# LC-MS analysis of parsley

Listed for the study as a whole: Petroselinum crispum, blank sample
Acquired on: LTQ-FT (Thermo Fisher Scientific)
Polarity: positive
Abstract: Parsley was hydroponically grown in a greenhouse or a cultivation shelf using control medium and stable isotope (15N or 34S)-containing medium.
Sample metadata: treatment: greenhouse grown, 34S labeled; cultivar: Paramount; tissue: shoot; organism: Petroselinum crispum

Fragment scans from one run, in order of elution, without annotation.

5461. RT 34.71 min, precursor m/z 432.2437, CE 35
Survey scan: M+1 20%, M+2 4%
(133.051, 1), (147.061, 2), (253.089, 100)

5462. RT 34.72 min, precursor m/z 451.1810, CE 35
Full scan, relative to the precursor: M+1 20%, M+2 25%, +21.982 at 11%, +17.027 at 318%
(146.042, 5), (167.071, 51), (168.119, 57), (192.065, 4), (249.076, 5), (271.128, 10), (274.929, 5), (287.031, 5),
(289.148, 100), (300.724, 4), (304.141, 4), (391.347, 13), (428.818, 4), (433.310, 18)

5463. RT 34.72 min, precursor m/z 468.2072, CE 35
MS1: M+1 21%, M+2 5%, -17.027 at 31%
(293.203, 23), (307.216, 14), (308.274, 5), (325.197, 6), (398.077, 13), (413.249, 5), (415.386, 15), (416.115, 25),
(425.179, 7), (433.035, 17), (433.981, 11), (441.264, 5), (451.188, 100), (451.964, 43)

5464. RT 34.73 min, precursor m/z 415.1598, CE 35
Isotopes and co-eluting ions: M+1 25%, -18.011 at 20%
(148.897, 11), (167.132, 50), (213.008, 7), (229.106, 8), (231.065, 10), (257.177, 10), (275.065, 13), (329.346, 9),
(339.155, 16), (357.298, 8), (371.198, 10), (379.241, 15), (387.195, 37), (397.286, 100)

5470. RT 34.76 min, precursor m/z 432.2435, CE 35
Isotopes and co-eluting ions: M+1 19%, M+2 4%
(133.043, 1), (147.093, 2), (253.104, 100)

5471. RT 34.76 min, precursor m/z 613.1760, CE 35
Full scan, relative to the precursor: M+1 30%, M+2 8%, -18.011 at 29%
(433.192, 1), (457.228, 3), (475.076, 10), (493.217, 2), (541.090, 2), (559.164, 9), (577.159, 56), (595.111, 100)

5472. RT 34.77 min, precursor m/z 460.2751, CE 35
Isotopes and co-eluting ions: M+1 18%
(132.936, 2), (147.056, 3), (176.998, 1), (209.165, 1), (253.181, 100)

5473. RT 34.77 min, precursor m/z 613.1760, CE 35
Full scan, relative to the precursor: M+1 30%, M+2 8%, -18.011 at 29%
(288.057, 4), (330.080, 11), (348.202, 8), (366.124, 4), (372.407, 4), (390.088, 10), (408.300, 15), (451.518, 3),
(475.173, 9), (476.128, 5), (494.460, 4), (560.393, 9), (578.188, 45), (596.078, 100)

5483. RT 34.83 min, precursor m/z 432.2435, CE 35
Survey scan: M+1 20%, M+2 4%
(133.072, 1), (147.053, 1), (253.122, 100)

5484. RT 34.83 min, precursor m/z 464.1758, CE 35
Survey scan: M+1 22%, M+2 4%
(144.894, 5), (162.838, 21), (176.843, 2), (266.956, 2), (270.739, 2), (284.701, 2), (288.016, 3), (302.221, 6),
(303.082, 5), (319.381, 2), (320.761, 100), (338.804, 68), (356.203, 4), (446.529, 6)

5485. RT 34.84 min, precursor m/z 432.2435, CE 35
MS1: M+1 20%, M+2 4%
(133.082, 2), (147.020, 2), (148.028, 1), (253.158, 74), (254.090, 100), (415.100, 1)

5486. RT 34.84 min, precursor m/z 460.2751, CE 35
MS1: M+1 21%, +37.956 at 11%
(133.066, 2), (146.950, 3), (177.013, 1), (253.171, 100)

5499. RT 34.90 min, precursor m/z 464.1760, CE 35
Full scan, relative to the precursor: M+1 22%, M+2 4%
(145.017, 8), (158.952, 3), (162.892, 23), (252.752, 3), (270.853, 3), (288.064, 3), (303.112, 5), (320.209, 26),
(320.908, 100), (338.273, 17), (339.000, 80), (356.112, 4), (428.888, 4), (446.863, 3)

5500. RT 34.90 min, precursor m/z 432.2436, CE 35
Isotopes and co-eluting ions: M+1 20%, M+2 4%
(133.003, 2), (146.991, 2), (148.001, 1), (177.138, 1), (178.085, 1), (253.085, 73), (254.088, 100)

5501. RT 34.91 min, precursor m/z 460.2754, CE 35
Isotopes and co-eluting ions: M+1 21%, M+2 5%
(133.058, 2), (147.030, 3), (177.079, 2), (253.068, 100)

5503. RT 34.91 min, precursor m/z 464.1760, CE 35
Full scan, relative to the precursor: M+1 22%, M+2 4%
(144.898, 8), (145.944, 3), (162.815, 18), (253.127, 4), (303.047, 5), (303.919, 7), (320.735, 79), (321.857, 100),
(338.218, 8), (338.994, 51), (339.876, 69), (357.211, 4), (429.880, 6), (447.393, 9)

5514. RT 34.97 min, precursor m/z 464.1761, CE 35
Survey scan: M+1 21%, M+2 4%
(144.965, 8), (158.919, 2), (162.856, 23), (252.775, 3), (270.866, 4), (285.013, 3), (288.105, 3), (303.115, 6),
(320.181, 18), (320.977, 100), (338.776, 89), (356.175, 4), (428.926, 3), (446.802, 4)

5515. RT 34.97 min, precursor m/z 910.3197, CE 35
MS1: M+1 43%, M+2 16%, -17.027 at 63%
(777.402, 100)

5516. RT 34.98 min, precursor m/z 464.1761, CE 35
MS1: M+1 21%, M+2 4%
(144.876, 11), (145.892, 4), (162.821, 30), (163.936, 12), (271.964, 4), (302.875, 7), (303.899, 8), (320.157, 17),
(320.937, 79), (321.794, 100), (338.814, 63), (339.820, 85), (429.698, 8), (447.194, 8)

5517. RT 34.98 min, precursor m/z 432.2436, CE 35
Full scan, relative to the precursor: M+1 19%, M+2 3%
(133.006, 1), (133.896, 1), (147.053, 2), (177.035, 1), (253.072, 60), (254.097, 100), (415.441, 1)

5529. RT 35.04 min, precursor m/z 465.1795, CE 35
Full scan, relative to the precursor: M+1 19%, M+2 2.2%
(144.943, 6), (162.917, 18), (163.923, 9), (270.897, 4), (289.089, 4), (302.888, 6), (303.858, 6), (320.120, 6),
(320.842, 77), (321.865, 100), (338.904, 67), (339.890, 67), (429.403, 4), (447.491, 8)

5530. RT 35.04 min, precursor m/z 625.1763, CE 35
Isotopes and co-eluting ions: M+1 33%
(258.154, 1), (286.071, 6), (301.079, 100), (463.103, 1)

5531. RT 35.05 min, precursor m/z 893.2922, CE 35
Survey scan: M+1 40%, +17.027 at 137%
(467.512, 70), (501.278, 50), (681.456, 21), (717.231, 44), (875.305, 100)

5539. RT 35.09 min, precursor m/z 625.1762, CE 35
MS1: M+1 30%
(286.033, 6), (301.081, 100), (463.150, 1)

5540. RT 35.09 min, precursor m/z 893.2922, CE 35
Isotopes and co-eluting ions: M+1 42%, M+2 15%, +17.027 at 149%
(411.114, 100), (435.412, 67), (473.194, 45), (484.935, 52), (698.503, 56), (713.289, 44), (731.192, 41)

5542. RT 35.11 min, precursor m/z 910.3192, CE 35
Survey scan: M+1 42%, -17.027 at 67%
(735.412, 67), (749.304, 100), (835.524, 34)

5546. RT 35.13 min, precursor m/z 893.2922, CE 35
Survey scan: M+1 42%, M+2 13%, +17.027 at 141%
(447.095, 40), (451.274, 54), (576.886, 88), (680.135, 90), (730.759, 29), (763.108, 100), (833.474, 40), (847.133, 40)

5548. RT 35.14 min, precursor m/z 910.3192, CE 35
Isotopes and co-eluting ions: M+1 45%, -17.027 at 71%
(361.345, 25), (618.702, 61), (749.278, 100)

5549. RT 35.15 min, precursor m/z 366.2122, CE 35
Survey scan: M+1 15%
(133.151, 24), (168.184, 14), (168.974, 20), (221.061, 16), (248.151, 22), (270.182, 11), (295.113, 10), (301.185, 21),
(313.164, 100), (321.262, 22), (331.038, 29), (337.937, 11), (347.368, 17), (348.321, 76)

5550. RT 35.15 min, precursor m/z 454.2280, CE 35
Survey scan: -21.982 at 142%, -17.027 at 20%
(246.832, 12), (248.830, 83), (279.007, 13), (292.096, 43), (313.212, 10), (356.235, 8), (383.244, 11), (401.177, 38),
(408.214, 17), (410.195, 19), (418.486, 47), (426.299, 9), (436.271, 100), (436.972, 10)

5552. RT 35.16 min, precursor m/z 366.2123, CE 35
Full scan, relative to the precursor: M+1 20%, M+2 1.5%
(123.081, 21), (133.021, 29), (168.948, 5), (204.143, 6), (248.024, 8), (295.073, 11), (308.232, 16), (313.064, 100),
(323.145, 8), (330.392, 18), (331.056, 11), (338.247, 10), (339.217, 15), (348.332, 41)

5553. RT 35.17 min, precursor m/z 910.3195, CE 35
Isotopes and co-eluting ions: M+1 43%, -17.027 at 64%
(586.690, 39), (602.094, 39), (613.936, 65), (811.368, 100), (861.212, 33), (864.993, 79)

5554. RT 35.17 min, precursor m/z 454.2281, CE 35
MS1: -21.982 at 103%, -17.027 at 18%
(137.838, 11), (210.117, 11), (249.013, 45), (273.971, 9), (341.151, 17), (367.143, 9), (383.105, 21), (395.134, 11),
(401.012, 59), (410.121, 12), (418.370, 13), (419.077, 50), (436.259, 100), (437.179, 27)

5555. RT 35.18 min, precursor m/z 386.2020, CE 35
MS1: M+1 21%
(181.868, 21), (203.187, 9), (203.993, 9), (224.112, 34), (274.114, 12), (299.290, 8), (308.137, 14), (326.232, 13),
(326.949, 13), (340.182, 100), (341.116, 10), (342.359, 8), (350.078, 15), (368.806, 42)

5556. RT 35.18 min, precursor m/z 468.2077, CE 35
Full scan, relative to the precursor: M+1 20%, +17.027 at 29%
(167.089, 4), (293.078, 3), (306.269, 4), (342.408, 4), (380.090, 8), (396.856, 7), (403.337, 28), (414.125, 3),
(415.126, 28), (432.158, 8), (432.896, 100), (450.225, 16), (451.069, 11), (458.925, 9)

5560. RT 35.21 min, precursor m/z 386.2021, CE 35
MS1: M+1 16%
(147.957, 12), (208.821, 10), (214.113, 7), (223.210, 28), (225.210, 8), (285.060, 13), (297.311, 21), (314.220, 18),
(315.274, 9), (340.368, 100), (357.985, 8), (367.395, 8), (368.233, 41), (369.241, 22)

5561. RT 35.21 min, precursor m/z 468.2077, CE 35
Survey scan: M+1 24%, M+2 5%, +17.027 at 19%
(149.030, 3), (167.066, 3), (322.707, 2), (324.002, 5), (379.964, 7), (396.283, 2), (403.258, 29), (413.932, 7),
(415.069, 24), (432.878, 100), (449.385, 4), (450.199, 13), (450.949, 8), (458.707, 6)

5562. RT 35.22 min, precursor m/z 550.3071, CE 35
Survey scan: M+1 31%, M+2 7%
(177.087, 2), (265.126, 1), (283.217, 1), (327.288, 1), (371.227, 100), (532.949, 1)

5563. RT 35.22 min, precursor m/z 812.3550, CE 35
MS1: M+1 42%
(344.106, 26), (361.991, 75), (400.461, 18), (408.296, 11), (488.268, 17), (496.559, 57), (518.416, 17), (649.630, 14),
(650.477, 22), (660.488, 20), (680.419, 34), (739.052, 100), (794.352, 24)

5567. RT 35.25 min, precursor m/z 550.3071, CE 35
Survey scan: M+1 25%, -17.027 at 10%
(177.036, 2), (265.018, 1), (283.231, 1), (327.345, 1), (353.098, 1), (371.157, 100)

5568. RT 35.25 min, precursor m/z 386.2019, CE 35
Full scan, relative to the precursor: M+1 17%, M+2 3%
(134.067, 19), (164.043, 34), (246.156, 13), (265.811, 15), (343.097, 45), (358.703, 13), (368.179, 100), (369.017, 96),
(372.020, 17)

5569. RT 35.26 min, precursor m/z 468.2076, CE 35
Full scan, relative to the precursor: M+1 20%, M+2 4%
(248.879, 4), (288.978, 3), (306.301, 3), (371.239, 2), (397.069, 8), (403.210, 7), (403.895, 3), (415.014, 21),
(415.706, 2), (432.202, 11), (433.047, 100), (450.203, 9), (450.987, 8), (459.197, 4)

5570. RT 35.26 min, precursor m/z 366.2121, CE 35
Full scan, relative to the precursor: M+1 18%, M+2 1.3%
(133.097, 19), (134.007, 16), (150.946, 11), (189.024, 8), (205.032, 15), (296.328, 8), (313.060, 14), (314.046, 100),
(331.310, 18), (332.149, 32), (335.171, 10), (345.290, 8), (349.260, 95), (350.144, 13)

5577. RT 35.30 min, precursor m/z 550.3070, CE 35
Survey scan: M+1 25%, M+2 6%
(177.076, 2), (265.029, 1), (283.196, 1), (371.159, 100), (532.484, 1)

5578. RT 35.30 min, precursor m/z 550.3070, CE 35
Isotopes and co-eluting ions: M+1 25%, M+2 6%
(177.080, 1), (371.189, 100), (372.161, 3), (532.965, 2)

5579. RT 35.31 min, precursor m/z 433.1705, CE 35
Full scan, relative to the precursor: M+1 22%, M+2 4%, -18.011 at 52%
(133.003, 2), (146.938, 1), (167.136, 4), (184.997, 1), (231.041, 1), (253.152, 100), (254.071, 7), (259.088, 1),
(267.110, 3), (326.886, 3), (351.204, 1), (397.080, 3), (413.963, 2), (415.166, 10)

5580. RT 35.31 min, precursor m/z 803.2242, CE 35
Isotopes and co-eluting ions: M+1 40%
(286.898, 3), (317.156, 46), (359.158, 1), (383.363, 2), (459.058, 3), (461.176, 3), (479.199, 100), (622.806, 3),
(640.477, 9), (641.126, 38), (656.064, 2), (656.794, 1), (670.518, 1), (784.936, 5)

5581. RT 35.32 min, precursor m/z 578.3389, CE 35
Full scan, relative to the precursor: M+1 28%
(177.063, 3), (221.173, 1), (264.996, 2), (283.246, 2), (327.314, 2), (353.139, 1), (371.184, 100)

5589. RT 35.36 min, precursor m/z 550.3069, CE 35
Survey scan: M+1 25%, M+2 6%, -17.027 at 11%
(283.274, 1), (371.260, 100), (372.342, 3), (533.061, 1)

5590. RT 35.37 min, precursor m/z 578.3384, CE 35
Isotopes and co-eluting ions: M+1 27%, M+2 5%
(177.106, 3), (265.133, 2), (283.224, 2), (327.306, 2), (353.101, 1), (371.303, 100)

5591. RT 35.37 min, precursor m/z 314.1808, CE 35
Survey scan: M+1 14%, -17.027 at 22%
(297.026, 100)

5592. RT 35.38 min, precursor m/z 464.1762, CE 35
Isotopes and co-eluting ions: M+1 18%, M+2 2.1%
(145.005, 7), (163.001, 17), (270.823, 5), (284.962, 3), (302.340, 4), (303.082, 3), (319.866, 6), (320.749, 100),
(338.156, 6), (338.928, 80), (356.106, 4), (428.695, 3), (446.055, 5), (446.804, 3)

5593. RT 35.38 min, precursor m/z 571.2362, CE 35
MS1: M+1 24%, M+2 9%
(301.156, 3), (387.165, 3), (390.166, 4), (391.263, 3), (404.070, 3), (407.844, 2), (409.233, 100), (420.266, 4),
(511.112, 2), (525.234, 3), (527.426, 2), (534.285, 5), (552.215, 7), (553.159, 11)

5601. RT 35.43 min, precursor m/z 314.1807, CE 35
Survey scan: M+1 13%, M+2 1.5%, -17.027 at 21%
(297.050, 100)

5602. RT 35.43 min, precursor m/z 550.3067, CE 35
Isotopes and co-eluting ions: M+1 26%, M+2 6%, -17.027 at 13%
(177.036, 1), (371.212, 100), (532.419, 1), (533.021, 2)

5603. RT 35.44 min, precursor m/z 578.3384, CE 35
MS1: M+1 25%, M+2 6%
(177.106, 2), (221.044, 1), (265.008, 1), (283.224, 3), (327.260, 2), (353.074, 1), (371.155, 100)

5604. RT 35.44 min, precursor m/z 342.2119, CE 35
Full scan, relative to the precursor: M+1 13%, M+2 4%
(279.137, 3), (297.055, 100)

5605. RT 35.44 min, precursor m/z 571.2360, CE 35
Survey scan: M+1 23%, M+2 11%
(208.060, 5), (245.276, 3), (341.192, 3), (385.471, 4), (409.283, 100), (424.967, 5), (451.236, 5), (483.288, 4),
(488.756, 6), (527.387, 4), (542.753, 7), (552.073, 5), (553.147, 11), (554.233, 4)

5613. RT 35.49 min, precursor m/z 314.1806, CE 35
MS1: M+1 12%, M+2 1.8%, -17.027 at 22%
(297.078, 100)

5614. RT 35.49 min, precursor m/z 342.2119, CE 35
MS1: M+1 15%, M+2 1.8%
(279.139, 4), (297.120, 100)

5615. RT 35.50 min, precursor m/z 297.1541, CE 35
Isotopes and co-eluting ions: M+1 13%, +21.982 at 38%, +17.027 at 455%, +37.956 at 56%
(89.006, 4), (103.013, 41), (133.054, 11), (146.944, 11), (163.033, 6), (175.033, 4), (177.018, 13), (191.042, 28),
(195.165, 4), (207.057, 3), (209.138, 5), (235.074, 11), (251.055, 54), (279.043, 100)

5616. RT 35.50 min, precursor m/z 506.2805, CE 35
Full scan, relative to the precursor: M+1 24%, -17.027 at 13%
(253.074, 6), (327.129, 100)

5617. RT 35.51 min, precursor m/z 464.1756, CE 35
(145.020, 8), (162.844, 22), (234.996, 3), (270.163, 3), (284.084, 14), (302.231, 17), (303.064, 7), (317.298, 3),
(321.084, 49), (338.857, 100), (355.877, 7), (428.370, 17), (446.479, 12), (447.219, 3)

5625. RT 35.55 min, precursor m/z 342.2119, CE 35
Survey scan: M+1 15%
(279.095, 4), (297.082, 100)

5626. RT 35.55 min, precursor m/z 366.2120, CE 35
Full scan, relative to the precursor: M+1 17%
(126.963, 4), (133.079, 12), (162.911, 4), (168.966, 5), (204.088, 35), (205.090, 6), (253.159, 5), (268.087, 3),
(280.068, 3), (313.204, 11), (330.332, 51), (331.089, 28), (348.278, 100), (349.274, 3)

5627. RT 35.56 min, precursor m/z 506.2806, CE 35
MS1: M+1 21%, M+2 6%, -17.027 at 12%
(253.133, 5), (327.147, 100)

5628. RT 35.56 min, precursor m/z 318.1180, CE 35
(126.096, 1), (137.955, 6), (138.925, 25), (156.098, 100), (179.933, 2), (261.190, 23), (272.039, 1), (289.877, 2),
(299.184, 3), (300.125, 8), (300.811, 15)

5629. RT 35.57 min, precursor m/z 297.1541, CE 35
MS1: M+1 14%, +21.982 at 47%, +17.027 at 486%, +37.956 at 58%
(88.958, 4), (102.974, 41), (132.971, 10), (147.002, 11), (163.096, 6), (174.997, 3), (177.099, 15), (191.038, 30),
(195.161, 3), (209.064, 4), (235.049, 12), (251.035, 50), (253.129, 2), (279.015, 100)

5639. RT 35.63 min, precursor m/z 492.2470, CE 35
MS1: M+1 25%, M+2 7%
(189.058, 2), (277.049, 55), (295.123, 58), (310.136, 1), (321.803, 1), (335.263, 1), (436.790, 2), (438.384, 25),
(439.034, 85), (454.712, 1), (456.311, 35), (456.936, 100), (473.787, 2), (474.480, 4)

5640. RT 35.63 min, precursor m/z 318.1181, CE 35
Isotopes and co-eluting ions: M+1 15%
(110.030, 1), (120.976, 2), (126.170, 2), (139.092, 65), (156.075, 100), (180.092, 6), (261.199, 26), (290.120, 2),
(298.353, 1), (300.709, 60)

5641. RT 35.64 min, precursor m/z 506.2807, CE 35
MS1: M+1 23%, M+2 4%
(253.150, 4), (277.094, 1), (295.241, 1), (327.174, 100)

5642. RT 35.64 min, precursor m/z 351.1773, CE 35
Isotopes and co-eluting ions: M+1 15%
(214.203, 2), (248.177, 22), (266.069, 100), (292.215, 2), (333.196, 7)

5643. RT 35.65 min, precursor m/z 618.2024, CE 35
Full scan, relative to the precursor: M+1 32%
(272.184, 29), (363.185, 17), (407.404, 18), (442.117, 32), (455.302, 29), (471.481, 26), (502.436, 40), (510.707, 21),
(543.271, 20), (551.639, 19), (574.104, 20), (582.293, 32), (599.128, 28), (600.237, 100)

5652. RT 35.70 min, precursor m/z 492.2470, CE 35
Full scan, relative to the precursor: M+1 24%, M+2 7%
(189.071, 2), (277.120, 51), (295.128, 59), (438.394, 32), (439.070, 87), (456.293, 42), (456.933, 100), (473.993, 4),
(474.768, 2)

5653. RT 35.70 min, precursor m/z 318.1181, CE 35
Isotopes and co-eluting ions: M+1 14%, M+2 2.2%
(120.994, 2), (138.967, 100), (156.019, 83), (179.961, 6), (217.154, 1), (261.161, 15), (272.203, 1), (273.068, 1),
(290.082, 1), (299.269, 5), (300.113, 20), (300.799, 57)

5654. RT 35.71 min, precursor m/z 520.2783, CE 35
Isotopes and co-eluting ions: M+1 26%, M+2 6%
(189.077, 29), (277.081, 100), (295.049, 64), (403.011, 3), (420.818, 1), (438.318, 7), (439.066, 29), (456.187, 2),
(456.996, 7)

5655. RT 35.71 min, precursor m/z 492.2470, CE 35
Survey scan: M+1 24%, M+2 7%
(189.115, 2), (189.963, 3), (277.076, 15), (278.114, 30), (295.154, 29), (296.151, 40), (439.350, 17), (440.023, 87),
(448.003, 2), (455.924, 3), (457.247, 37), (457.976, 100), (475.178, 9), (475.920, 2)

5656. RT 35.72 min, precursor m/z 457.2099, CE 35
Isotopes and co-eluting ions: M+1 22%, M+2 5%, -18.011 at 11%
(277.150, 38), (289.132, 10), (295.095, 11), (323.046, 4), (325.112, 28), (333.954, 7), (369.286, 6), (374.807, 6),
(411.390, 10), (413.282, 12), (420.902, 16), (439.039, 100), (440.193, 7), (442.205, 7)

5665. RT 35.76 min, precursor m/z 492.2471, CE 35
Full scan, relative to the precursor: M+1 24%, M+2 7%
(189.123, 4), (277.089, 46), (295.076, 61), (438.201, 20), (439.032, 84), (455.037, 1), (456.182, 17), (456.874, 100),
(473.662, 2), (474.535, 3)

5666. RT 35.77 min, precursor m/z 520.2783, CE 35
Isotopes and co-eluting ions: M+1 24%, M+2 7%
(189.043, 31), (277.050, 100), (295.124, 61), (403.024, 2), (421.050, 1), (438.208, 6), (439.063, 33), (456.888, 7)

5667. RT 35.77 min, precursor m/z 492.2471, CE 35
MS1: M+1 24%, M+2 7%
(189.006, 2), (191.145, 3), (239.076, 1), (277.118, 14), (278.020, 31), (295.092, 21), (296.176, 42), (439.423, 33),
(440.091, 85), (447.072, 2), (456.679, 8), (457.298, 15), (458.083, 100), (475.183, 10)

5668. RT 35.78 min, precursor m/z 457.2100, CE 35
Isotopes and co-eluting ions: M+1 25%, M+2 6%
(189.065, 8), (230.858, 6), (277.064, 35), (289.144, 27), (295.184, 37), (309.296, 8), (325.052, 16), (328.380, 7),
(335.078, 8), (342.368, 16), (366.709, 8), (413.866, 12), (429.175, 8), (439.170, 100)

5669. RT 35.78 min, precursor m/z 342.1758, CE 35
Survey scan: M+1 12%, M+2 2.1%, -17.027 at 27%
(117.039, 10), (126.999, 3), (163.043, 58), (179.061, 6), (180.033, 2), (279.203, 4), (297.114, 100), (314.295, 4)

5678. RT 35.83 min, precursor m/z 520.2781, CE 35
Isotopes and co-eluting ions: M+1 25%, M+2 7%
(189.102, 31), (277.023, 100), (295.088, 57), (402.924, 2), (421.093, 2), (438.303, 5), (438.945, 31), (456.841, 7)

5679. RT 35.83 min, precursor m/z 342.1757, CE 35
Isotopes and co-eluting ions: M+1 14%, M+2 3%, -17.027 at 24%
(116.989, 11), (127.133, 2), (162.818, 100), (179.012, 2), (179.930, 2), (278.890, 2), (297.078, 76), (322.759, 2),
(323.377, 10)

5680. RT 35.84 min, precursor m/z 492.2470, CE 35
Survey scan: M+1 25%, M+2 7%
(190.097, 3), (277.150, 18), (278.110, 29), (295.098, 18), (296.036, 36), (313.067, 2), (331.115, 2), (361.192, 1),
(438.334, 4), (439.479, 34), (440.127, 63), (456.934, 11), (457.801, 100), (475.262, 7)

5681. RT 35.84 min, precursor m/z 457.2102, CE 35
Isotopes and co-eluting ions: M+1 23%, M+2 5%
(231.024, 9), (276.986, 34), (289.093, 8), (295.116, 49), (305.040, 9), (322.195, 8), (325.219, 50), (356.411, 10),
(408.984, 14), (411.495, 8), (413.242, 12), (421.337, 17), (438.310, 17), (439.224, 100)

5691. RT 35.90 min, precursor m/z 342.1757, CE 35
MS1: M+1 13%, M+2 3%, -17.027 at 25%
(116.960, 13), (127.053, 2), (162.839, 100), (180.029, 2), (279.051, 4), (282.354, 2), (297.182, 66), (311.144, 3),
(313.325, 2), (323.210, 13)

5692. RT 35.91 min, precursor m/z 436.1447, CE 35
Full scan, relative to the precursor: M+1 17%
(149.897, 13), (175.097, 11), (229.091, 17), (264.973, 84), (267.017, 17), (273.103, 18), (274.203, 29), (307.029, 19),
(316.255, 12), (390.062, 21), (392.266, 15), (415.893, 14), (417.221, 77), (418.337, 100)

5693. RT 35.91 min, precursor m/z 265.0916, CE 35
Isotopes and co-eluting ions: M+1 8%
(114.977, 9), (132.100, 16), (135.116, 8), (146.053, 7), (175.088, 8), (183.001, 8), (191.173, 13), (209.217, 8),
(219.057, 14), (220.999, 7), (223.181, 9), (229.028, 49), (232.862, 9), (247.021, 100)

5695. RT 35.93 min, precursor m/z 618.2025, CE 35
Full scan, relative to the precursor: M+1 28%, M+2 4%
(279.818, 15), (353.968, 27), (420.463, 21), (425.949, 29), (438.344, 31), (455.698, 29), (485.539, 21), (486.282, 17),
(561.159, 15), (562.592, 17), (582.407, 36), (600.363, 100), (601.531, 20), (608.852, 28)
